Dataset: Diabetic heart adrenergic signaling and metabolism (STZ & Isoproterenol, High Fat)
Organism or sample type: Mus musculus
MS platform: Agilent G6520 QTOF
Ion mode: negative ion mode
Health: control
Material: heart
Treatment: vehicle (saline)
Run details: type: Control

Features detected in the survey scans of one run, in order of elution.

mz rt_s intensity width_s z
862.521 808 1.6e3 35 -
230.904 808 9.9e2 19 -
358.789 810 1.5e3 19 -
529.276 810 8.0e2 42 -
260.872 811 1.2e3 29 -
384.718 811 8.6e2 7 -
408.748 811 7.8e2 21 -
145.056 812 8.2e2 35 -
461.260 812 9.5e2 16 -
286.800 813 1.1e3 28 -
230.908 813 9.8e2 7 -
193.034 817 9.4e2 7 -
334.816 817 8.0e2 17 -
1159.967 818 8.1e2 186 -
154.939 819 2.7e3 11 -
176.042 819 8.4e2 34 -
374.771 820 8.4e2 18 -
487.271 823 1.3e3 89 -
529.277 824 8.1e2 22 -
238.853 826 1.8e3 12 -
470.245 826 9.7e2 88 -
333.052 827 1.6e3 12 -
374.764 827 9.3e2 11 -
342.815 827 8.4e2 19 -
176.039 827 7.7e2 15 -
390.125 828 8.6e2 12 -
461.265 829 8.4e2 8 -
357.096 830 8.3e2 8 -
260.875 830 8.3e2 22 -
154.938 831 2.8e3 12 -
296.813 831 1.4e3 11 -
249.018 831 9.0e2 7 -
72.968 832 1.3e3 99 -
836.514 832 1.2e3 30 1
156.912 832 9.8e2 13 -
116.959 834 1.3e3 9 -
291.917 836 2.1e3 8 -
307.892 836 1.6e3 7 -
862.529 836 1.2e3 26 -
243.913 837 2.9e3 5 -
227.939 837 2.5e3 7 -
209.972 837 1.8e3 7 -
189.983 837 1.7e3 7 -
245.910 837 1.5e3 10 -
346.980 837 1.3e3 6 -
275.944 837 9.5e2 6 -
229.936 837 9.1e2 8 -
362.953 838 3.1e3 7 -
251.981 838 1.4e3 8 -
136.888 838 9.1e2 20 -
191.980 838 8.6e2 7 -
88.038 839 3.1e3 10 -
71.012 839 2.5e3 10 -
325.002 839 1.7e3 6 -
267.955 839 1.1e3 9 -
360.994 840 2.7e3 8 -
323.038 840 1.5e3 6 -
394.942 840 1.5e3 6 -
525.980 840 1.0e3 4 -
836.507 840 1.0e3 9 -
510.006 840 8.4e2 6 -
547.967 840 7.8e2 7 -
539.993 842 2.2e3 8 -
134.891 842 1.7e3 22 -
599.931 842 1.2e3 4 -
583.958 842 8.3e2 5 -
546.001 843 1.1e3 8 -
991.930 843 1.0e3 16 -
221.969 844 2.1e3 13 -
979.616 844 1.4e3 12 -
376.014 844 9.9e2 10 -
613.942 845 2.4e3 10 1
359.035 845 1.0e3 12 -
798.946 845 8.7e2 8 -
544.039 845 7.9e2 9 -
560.014 846 2.7e3 11 1
591.961 846 2.7e3 9 1
554.005 846 2.6e3 9 1
597.967 846 1.8e3 10 1
538.030 846 1.4e3 9 -
581.989 846 8.7e2 6 -
782.974 846 8.4e2 8 -
265.997 847 1.9e3 17 -
464.914 847 1.6e3 15 1
629.919 847 1.2e3 10 -
147.153 847 9.8e2 10 -
671.898 847 8.3e2 10 -
482.885 847 8.2e2 12 -
243.951 848 1.8e3 12 -
448.943 848 1.1e3 11 -
259.925 849 2.2e3 16 -
480.887 849 1.1e3 13 -
446.947 849 8.7e2 6 -
223.988 850 3.4e3 16 -
321.907 850 2.2e3 19 -
281.970 850 2.1e3 16 -
466.911 850 9.7e2 9 -
305.932 851 2.9e3 16 -
289.958 851 1.1e3 10 -
315.889 851 9.2e2 12 -
208.014 851 8.7e2 8 -
297.917 851 8.4e2 17 -
361.896 851 7.8e2 7 -
225.982 852 1.2e3 10 -
361.900 852 9.0e2 7 -
363.891 852 8.2e2 7 -
60.992 854 1.5e3 75 -
116.957 854 1.1e3 10 -
145.058 854 8.9e2 13 -
154.911 855 3.6e3 33 -
276.846 856 1.3e3 46 -
441.123 857 2.2e3 136 -
116.960 857 1.9e3 26 -
110.896 857 1.4e3 36 -
222.881 857 1.2e3 25 -
342.815 857 8.1e2 6 -
108.899 858 1.8e3 53 -
160.056 858 1.2e3 5 -
443.119 858 1.0e3 9 -
122.965 858 9.5e2 18 -
358.790 858 8.2e2 30 -
140.935 859 8.0e2 14 -
959.953 860 1.3e3 213 -
292.819 860 1.2e3 19 -
352.774 860 8.3e2 7 -
294.814 861 1.3e3 43 -
1112.969 861 8.0e2 7 -
196.916 862 7.9e2 27 -
443.125 863 8.4e2 9 -
487.271 864 2.7e3 28 -
525.050 865 2.7e3 10 1
523.066 865 2.0e3 10 -
613.971 865 1.5e3 15 1
249.020 865 1.0e3 9 -
388.123 865 9.6e2 15 -
278.841 865 9.4e2 20 -
509.071 865 9.1e2 13 -
134.043 865 8.5e2 12 -
561.023 865 7.8e2 10 -
651.926 866 3.3e3 11 1
635.953 866 2.4e3 12 1
408.004 866 1.8e3 7 -
515.268 866 1.5e3 13 -
793.964 866 1.4e3 10 -
501.252 866 1.2e3 19 -
599.983 866 1.1e3 11 1
759.980 866 9.7e2 12 -
813.942 866 9.2e2 10 -
463.258 866 8.2e2 21 -
474.227 866 8.1e2 15 -
446.224 866 8.1e2 14 -
720.043 867 3.9e3 11 1
756.005 867 2.3e3 12 1
408.001 867 1.6e3 11 -
503.262 867 1.5e3 20 -
740.017 867 1.4e3 12 -
576.019 867 1.3e3 10 -
684.067 867 1.2e3 9 1
72.968 867 1.2e3 57 -
795.959 867 1.1e3 11 1
777.983 867 1.0e3 11 -
811.928 867 8.7e2 9 -
222.879 867 8.5e2 18 -
529.277 868 1.1e3 25 -
328.038 868 1.1e3 12 -
472.236 868 8.9e2 22 -
272.952 868 8.2e2 10 -
176.040 868 8.0e2 27 -
489.261 869 1.9e3 11 -
280.231 869 1.3e3 6 -
426.010 869 1.2e3 12 -
463.968 869 1.0e3 11 -
836.511 869 9.3e2 30 -
895.572 869 8.7e2 38 1
461.258 870 1.4e3 11 -
517.261 870 1.2e3 21 -
486.237 870 8.2e2 34 -
156.910 871 1.2e3 29 -
274.045 871 1.1e3 21 -
444.224 871 8.4e2 22 -
248.967 872 1.1e3 74 -
238.857 873 1.3e3 17 -
325.018 873 1.2e3 21 -
693.955 873 8.5e2 82 -
260.875 874 1.0e3 23 -
405.152 874 8.3e2 9 -
154.939 877 3.1e3 33 -
253.040 877 8.7e2 11 -
488.260 878 7.7e2 9 -
443.121 879 1.0e3 18 -
114.923 880 9.3e2 60 -
895.562 882 7.9e2 10 -
116.957 883 1.5e3 71 -
278.842 883 9.2e2 17 -
141.012 885 1.2e3 57 -
136.931 885 1.0e3 36 -
210.995 886 1.2e3 11 -
282.245 886 1.1e3 235 -
180.947 886 8.5e2 51 -
447.259 887 8.7e2 9 -
204.907 888 2.5e3 100 -
249.024 889 1.1e3 12 -
294.812 890 9.5e2 16 -
222.880 892 9.3e2 16 -
442.125 892 8.6e2 55 -
154.932 893 3.5e3 22 -
443.121 894 1.0e3 51 -
198.946 895 9.1e2 7 -
444.232 895 8.5e2 17 -
156.906 897 8.5e2 11 -
278.837 897 8.5e2 5 -
449.277 898 1.0e3 33 -
503.257 898 8.4e2 23 -
515.267 901 8.4e2 21 -
197.802 901 7.8e2 9 -
245.081 902 2.0e3 14 -
145.056 903 8.3e2 41 -
276.982 905 1.6e3 10 -
278.841 905 8.6e2 26 -
463.257 905 8.0e2 25 -
276.848 906 8.4e2 23 -
116.961 907 1.2e3 8 -
261.010 907 1.1e3 9 -
249.026 907 1.0e3 26 -
258.031 913 8.4e2 6 -
122.964 915 1.4e3 48 -
503.263 918 8.5e2 24 -
258.914 919 1.2e3 66 -
146.037 920 8.1e2 11 -
272.048 922 1.6e3 6 -
289.108 923 2.7e3 9 -
482.998 923 2.5e3 11 1
461.264 923 1.4e3 43 -
513.283 923 9.9e2 75 -
472.234 923 7.8e2 7 -
387.107 925 3.0e3 14 -
434.285 925 7.7e2 6 -
467.025 926 2.0e3 10 -
387.110 927 3.0e3 12 -
388.120 928 1.0e3 31 -
472.242 928 7.9e2 15 -
345.080 930 1.5e3 44 -
146.039 933 9.3e2 30 -
470.245 935 1.5e3 117 -
156.933 935 8.4e2 11 -
501.251 936 1.1e3 40 -
513.285 936 9.6e2 95 -
194.902 936 8.7e2 12 -
274.046 937 1.2e3 20 -
501.259 937 8.3e2 62 -
442.125 937 8.3e2 42 -
173.953 938 8.4e2 64 -
407.269 939 1.5e3 80 -
288.059 940 9.1e2 22 -
145.057 940 7.9e2 6 -
308.068 941 3.3e3 28 -
488.267 941 1.0e3 29 -
218.030 942 8.9e2 17 -
366.005 942 8.5e2 19 -
938.980 943 1.0e3 221 -
472.235 943 9.7e2 8 -
244.052 943 8.7e2 18 -
122.976 944 1.8e3 16 -
272.082 945 2.6e3 31 -
95.959 945 9.6e2 16 -
242.074 946 1.6e3 25 -
198.948 946 1.3e3 50 -
515.271 946 1.1e3 65 -
143.042 946 1.0e3 24 -
503.263 947 9.4e2 26 -
346.024 947 8.3e2 16 -
444.229 947 8.1e2 17 -
247.035 948 2.2e3 196 -
472.241 948 8.2e2 39 -
182.054 949 3.0e3 21 -
345.076 949 1.5e3 23 -
693.957 949 1.0e3 171 -
249.029 950 1.1e3 44 -
96.967 951 2.1e3 22 -
78.957 951 1.4e3 19 -
449.281 951 1.0e3 24 -
174.949 951 8.4e2 9 -
176.040 951 8.1e2 11 -
325.015 953 1.8e3 8 -
255.069 953 1.7e3 14 -
443.122 953 8.3e2 17 -
347.085 954 9.1e2 10 -
156.938 955 9.2e2 27 -
449.276 955 8.5e2 9 -
122.971 956 1.4e3 14 -
198.947 957 9.6e2 11 -
288.904 957 9.1e2 5 -
463.257 958 8.7e2 9 -
345.080 959 1.7e3 38 -
194.901 959 1.0e3 10 -
145.055 959 8.0e2 10 -
447.262 960 1.0e3 101 -
503.268 960 9.4e2 11 -
210.922 961 1.1e3 22 -
274.046 962 1.5e3 97 -
581.352 963 8.1e2 9 -
207.064 964 1.9e3 152 -
220.881 964 1.5e3 65 -
236.859 964 9.0e2 17 -
196.904 964 7.9e2 10 -
288.900 965 1.3e3 11 -
248.968 965 8.7e2 18 -
489.266 966 1.6e3 218 -
714.150 968 3.2e3 12 1
146.040 968 8.5e2 42 -
112.048 969 1.2e3 120 -
519.098 969 7.8e2 85 -
327.015 971 9.6e2 63 -
488.266 972 7.9e2 10 -
461.263 973 1.4e3 31 -
449.279 974 1.1e3 19 -
78.957 977 1.9e3 14 -
161.989 977 9.8e2 10 -
197.964 978 8.4e2 10 -
276.043 980 8.0e2 32 -
280.228 982 1.4e3 7 -
214.911 982 9.8e2 7 -
515.278 982 8.3e2 22 -
248.966 982 8.2e2 10 -
194.903 983 1.1e3 10 -
134.891 984 1.4e3 71 -
280.229 987 1.4e3 326 -
488.266 989 8.2e2 10 -
325.017 991 1.9e3 138 -
210.924 991 1.7e3 11 -
156.940 991 9.5e2 7 -
234.917 995 1.8e3 39 -
194.906 996 1.0e3 10 -
268.894 997 8.0e2 50 -
714.151 999 3.0e3 18 1
339.028 999 9.0e2 38 -
345.082 1000 1.4e3 67 -
116.955 1000 1.1e3 22 -
336.890 1000 8.2e2 38 -
194.904 1002 1.4e3 31 -
434.287 1003 8.0e2 51 -
327.015 1006 9.3e2 30 -
515.274 1008 8.4e2 11 -
248.967 1009 9.6e2 115 -
174.952 1010 9.7e2 53 -
449.280 1015 1.3e3 192 -
249.029 1016 9.3e2 11 -
390.245 1017 9.3e2 19 -
435.273 1018 7.8e2 28 -
463.266 1020 9.6e2 34 -
447.263 1021 1.2e3 49 -
473.260 1021 8.0e2 24 -
339.024 1022 7.8e2 32 -
488.268 1024 8.4e2 16 -
156.939 1027 9.9e2 44 -
515.272 1027 8.8e2 52 -
327.017 1027 8.5e2 26 -
116.954 1029 1.3e3 25 -
364.880 1030 1.2e3 55 -
262.999 1031 8.3e2 26 -
122.965 1032 1.5e3 189 -
174.950 1032 8.5e2 5 -
310.893 1034 1.2e3 27 -
194.906 1036 1.5e3 6 -
134.890 1036 1.1e3 29 -
828.973 1039 1.6e3 439 -
434.285 1040 1.0e3 28 -
274.046 1042 9.8e2 48 -
268.896 1042 9.4e2 21 -
434.284 1047 1.0e3 57 -
435.277 1047 8.0e2 7 -
325.016 1048 1.8e3 60 1
116.954 1049 1.1e3 20 -
196.899 1051 1.2e3 62 -
463.263 1054 9.3e2 20 -
488.271 1056 9.6e2 63 -
390.246 1056 8.0e2 8 -
257.918 1059 7.7e2 24 -
132.980 1060 8.9e2 25 -
487.272 1062 2.0e3 131 -
461.263 1062 1.7e3 93 -
447.262 1062 9.8e2 8 -
327.012 1062 8.5e2 35 -
194.903 1063 1.7e3 5 -
282.244 1063 9.5e2 30 -
160.837 1064 8.5e2 45 -
959.953 1065 9.9e2 20 -
247.035 1066 1.3e3 49 -
134.890 1066 9.9e2 24 -
345.079 1068 1.1e3 31 -
447.264 1069 1.1e3 21 -
435.268 1069 9.8e2 6 -
434.290 1073 9.7e2 17 -
116.952 1074 1.4e3 26 -
268.894 1075 1.2e3 106 -
256.229 1076 1.1e3 72 -
390.245 1076 8.3e2 33 -
173.952 1077 1.4e3 43 -
283.257 1078 2.3e3 476 -
959.961 1078 9.6e2 9 -
